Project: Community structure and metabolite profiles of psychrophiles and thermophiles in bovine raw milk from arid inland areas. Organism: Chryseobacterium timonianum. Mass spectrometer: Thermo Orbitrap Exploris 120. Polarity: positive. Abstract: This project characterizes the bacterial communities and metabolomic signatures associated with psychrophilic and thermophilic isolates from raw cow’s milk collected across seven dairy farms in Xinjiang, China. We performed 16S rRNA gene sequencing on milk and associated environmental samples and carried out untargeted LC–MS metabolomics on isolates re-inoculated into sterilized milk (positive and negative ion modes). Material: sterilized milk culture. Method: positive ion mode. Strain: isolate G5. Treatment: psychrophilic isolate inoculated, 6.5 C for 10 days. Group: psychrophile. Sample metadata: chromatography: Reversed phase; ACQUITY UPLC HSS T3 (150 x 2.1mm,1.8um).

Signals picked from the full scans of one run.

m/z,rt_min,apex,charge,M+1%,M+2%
174.9814,0.91,4.4e4,-,-,-
173.9811,0.91,2.1e5,-,-,-
125.9865,0.91,1.9e5,-,-,-
140.9959,0.91,1.9e5,-,-,-
145.9901,0.91,1.5e5,-,-,-
169.0062,0.91,7.5e4,-,-,-
124.9560,0.91,6.1e4,-,-,-
105.5200,0.91,5.8e4,-,-,-
128.9873,0.91,5.3e4,-,-,-
103.0188,0.91,3.5e4,-,-,-
300.1993,0.92,1.1e5,-,-,-
140.9880,0.92,5.9e4,-,-,-
102.0130,0.92,4.1e4,-,-,-
108.0229,0.92,3.7e4,-,-,-
124.0395,0.93,1.3e5,-,-,-
110.5220,0.93,6.8e4,-,-,-
106.5202,0.93,5.0e4,-,-,-
199.9757,0.93,4.9e4,-,-,-
222.1492,0.93,3.8e4,-,-,-
112.0181,0.94,3.4e5,-,-,-
168.9828,0.94,1.8e5,-,-,-
111.5220,0.94,9.0e4,-,-,-
122.9642,0.94,5.3e4,-,-,-
142.9914,0.94,8.3e4,-,-,-
120.0243,0.95,1.3e5,-,-,-
100.0140,0.95,1.2e5,-,-,-
102.0131,0.96,7.5e4,-,-,-
134.0394,0.96,8.3e4,-,-,-
112.5199,0.96,3.5e4,-,-,-
102.5086,0.97,3.9e4,-,-,-
115.9642,0.97,1.8e5,-,-,-
162.9929,0.97,1.0e5,-,-,-
180.9901,0.98,5.6e4,-,-,-
185.9837,0.98,4.3e4,-,-,-
101.5088,0.98,1.2e5,-,-,-
143.0398,0.99,1.9e5,-,-,-
112.0181,0.99,3.7e5,-,-,-
186.0089,0.99,1.1e5,-,-,-
102.0340,0.99,8.5e4,-,-,-
193.9893,0.99,6.3e4,-,-,-
120.0237,1.00,1.6e5,-,-,-
290.9130,1.00,3.8e4,-,-,-
114.9644,1.00,6.2e4,-,-,-
101.0119,1.01,5.4e4,-,-,-
159.0133,1.01,1.9e5,-,-,-
115.9642,1.01,1.9e5,-,-,-
180.0341,1.02,9.5e4,-,-,-
181.0332,1.03,7.3e4,-,-,-
144.9823,1.04,2.7e5,-,-,-
183.0287,1.04,5.6e4,1,17,-
144.9977,1.05,1.7e5,-,-,-
169.0134,1.05,4.0e4,-,-,-
109.0225,1.05,5.5e4,-,-,-
166.0185,1.06,6.5e4,-,-,-
167.0176,1.06,6.0e4,1,20,41
154.9822,1.06,5.7e4,-,-,-
110.5219,1.06,4.7e4,-,-,-
158.9861,1.07,3.7e4,-,-,-
306.8926,1.08,4.3e4,-,-,-
172.9925,1.08,1.4e5,-,-,-
196.0087,1.08,1.4e5,-,-,-
287.8894,1.08,4.8e4,-,-,-
144.9571,1.08,4.0e4,-,-,-
276.8972,1.10,1.5e5,-,-,-
178.1229,1.10,9.9e4,-,-,-
304.8924,1.10,1.2e5,-,-,-
142.9593,1.10,3.8e4,-,-,-
125.9864,1.11,1.5e5,-,-,-
295.8973,1.11,3.5e4,-,-,-
285.8889,1.11,3.4e4,-,-,-
124.0870,1.12,2.8e5,-,-,-
303.8843,1.12,1.5e5,-,-,-
241.8843,1.12,1.4e5,-,-,-
275.8893,1.12,8.1e4,-,-,-
238.9280,1.12,4.0e4,-,-,-
112.9670,1.12,4.0e4,-,-,-
139.9635,1.13,1.1e5,1,16,-
123.0554,1.13,9.9e4,-,-,-
102.0910,1.13,8.1e4,-,-,-
279.2323,1.13,7.7e4,-,-,-
145.9300,1.13,4.2e4,-,-,-
397.3836,1.13,3.6e4,-,-,-
124.0395,1.13,2.3e5,-,-,-
230.9827,1.13,9.9e4,-,-,-
139.0504,1.13,8.3e4,-,-,-
316.1033,1.13,8.1e4,-,-,-
163.1232,1.13,7.9e4,-,-,-
168.1233,1.13,4.9e4,-,-,-
131.0817,1.13,4.6e4,-,-,-
284.0995,1.13,3.8e4,-,-,-
186.0764,1.13,3.5e4,-,-,-
162.9717,1.14,3.2e5,-,-,-
247.1670,1.14,2.9e5,1,18,-
222.1128,1.14,2.4e5,1,15,-
140.9874,1.14,2.2e5,-,-,-
152.0569,1.14,1.9e5,-,-,-
268.1044,1.14,1.7e5,-,-,-
203.9983,1.14,1.6e5,-,-,-
521.3360,1.14,1.5e5,1,35,32
385.3435,1.14,1.4e5,1,26,-
137.0460,1.14,1.3e5,-,-,-
290.2331,1.14,1.3e5,-,-,-
163.9734,1.14,1.2e5,-,-,-
102.0914,1.14,1.1e5,-,-,-
168.9755,1.14,9.4e4,-,-,-
161.9733,1.14,9.1e4,-,-,-
128.0708,1.14,8.3e4,-,-,-
252.1095,1.14,7.5e4,-,-,-
205.0000,1.14,6.9e4,-,-,-
166.9736,1.14,6.8e4,-,-,-
266.1251,1.14,6.8e4,-,-,-
252.1599,1.14,6.1e4,-,-,-
264.7045,1.14,5.6e4,-,-,-
203.9718,1.14,5.6e4,-,-,-
178.9826,1.14,5.3e4,-,-,-
236.1285,1.14,5.2e4,-,-,-
242.8917,1.14,5.1e4,-,-,-
201.9725,1.14,5.1e4,-,-,-
202.9998,1.14,5.0e4,-,-,-
193.1388,1.14,4.4e4,-,-,-
265.1964,1.14,4.4e4,-,-,-
166.0865,1.14,4.3e4,-,-,-
102.1279,1.14,4.1e4,-,-,-
136.0759,1.14,4.0e4,-,-,-
217.0035,1.14,3.9e4,-,-,-
133.0861,1.14,3.8e4,-,-,-
168.0658,1.14,3.7e4,-,-,-
429.3706,1.14,3.6e4,-,-,-
233.9824,1.14,3.5e4,-,-,-
130.0501,1.14,3.6e5,1,4,-
151.0967,1.14,3.6e5,-,-,-
131.9745,1.14,3.0e5,-,-,-
205.9989,1.14,2.5e5,-,-,-
122.0966,1.14,2.4e5,-,-,-
160.9720,1.14,2.0e5,-,-,-
156.1385,1.14,1.7e5,-,-,-
334.1139,1.14,1.5e5,1,12,-
352.1245,1.14,1.4e5,-,-,-
125.0711,1.14,1.1e5,-,-,-
573.3702,1.14,8.9e4,1,27,-
180.1023,1.14,8.1e4,-,-,-
145.0974,1.14,8.0e4,-,-,-
180.9824,1.14,8.0e4,-,-,-
108.0809,1.14,7.7e4,-,-,-
166.0978,1.14,7.5e4,-,-,-
193.1750,1.14,7.5e4,-,-,-
144.0657,1.14,7.3e4,-,-,-
182.0814,1.14,7.2e4,-,-,-
203.1785,1.14,6.4e4,-,-,-
127.0504,1.14,6.3e4,-,-,-
218.1754,1.14,6.0e4,-,-,-
191.9833,1.14,5.5e4,-,-,-
238.1442,1.14,5.4e4,-,-,-
138.0916,1.14,5.3e4,-,-,-
121.0398,1.14,4.8e4,-,-,-
128.1071,1.14,4.6e4,-,-,-
208.0002,1.14,4.5e4,-,-,-
138.0552,1.14,4.5e4,-,-,-
231.0843,1.14,3.7e4,-,-,-
210.1129,1.14,3.7e4,-,-,-
159.1243,1.14,3.7e4,-,-,-
273.2177,1.14,3.6e4,-,-,-
115.9642,1.15,2.4e5,-,-,-
204.9672,1.15,1.2e5,-,-,-
114.0551,1.15,5.5e4,-,-,-
113.0711,1.15,4.0e4,-,-,-
234.0190,1.15,4.0e4,-,-,-
196.1546,1.15,3.9e4,-,-,-
246.4884,1.15,3.4e4,-,-,-
101.5089,1.15,9.0e4,-,-,-
208.1336,1.15,5.1e4,-,-,-
686.2025,1.15,4.6e4,1,47,-
302.1967,1.15,3.3e5,1,17,-
125.9864,1.15,1.5e5,-,-,-
183.9893,1.15,5.0e4,-,-,-
221.1701,1.16,2.0e5,2,32,-
102.0131,1.16,4.1e4,-,-,-
138.4802,1.16,3.5e4,-,-,-
244.1917,1.16,7.8e4,-,-,-
198.0530,1.17,1.6e5,-,-,-
226.0843,1.18,1.6e5,-,-,-
203.0084,1.19,2.1e5,-,-,-
153.9981,1.19,1.7e5,-,-,-
174.9768,1.19,5.0e4,-,-,-
117.9597,1.20,9.3e4,-,-,-
133.9749,1.20,3.7e4,-,-,-
158.9769,1.20,3.5e4,-,-,-
124.0871,1.20,1.0e5,-,-,-
156.9909,1.20,7.6e4,-,-,-
101.0118,1.21,3.6e4,-,-,-
112.0181,1.21,2.6e5,-,-,-
115.9643,1.21,2.1e5,-,-,-
181.9927,1.23,4.2e4,-,-,-
155.9941,1.23,3.5e4,-,-,-
232.9805,1.23,2.7e5,1,8,-
209.9645,1.23,4.8e4,-,-,-
217.9570,1.23,9.0e4,-,-,-
204.0271,1.23,4.0e4,-,-,-
128.9712,1.25,4.6e4,-,-,-
115.9642,1.25,2.0e5,-,-,-
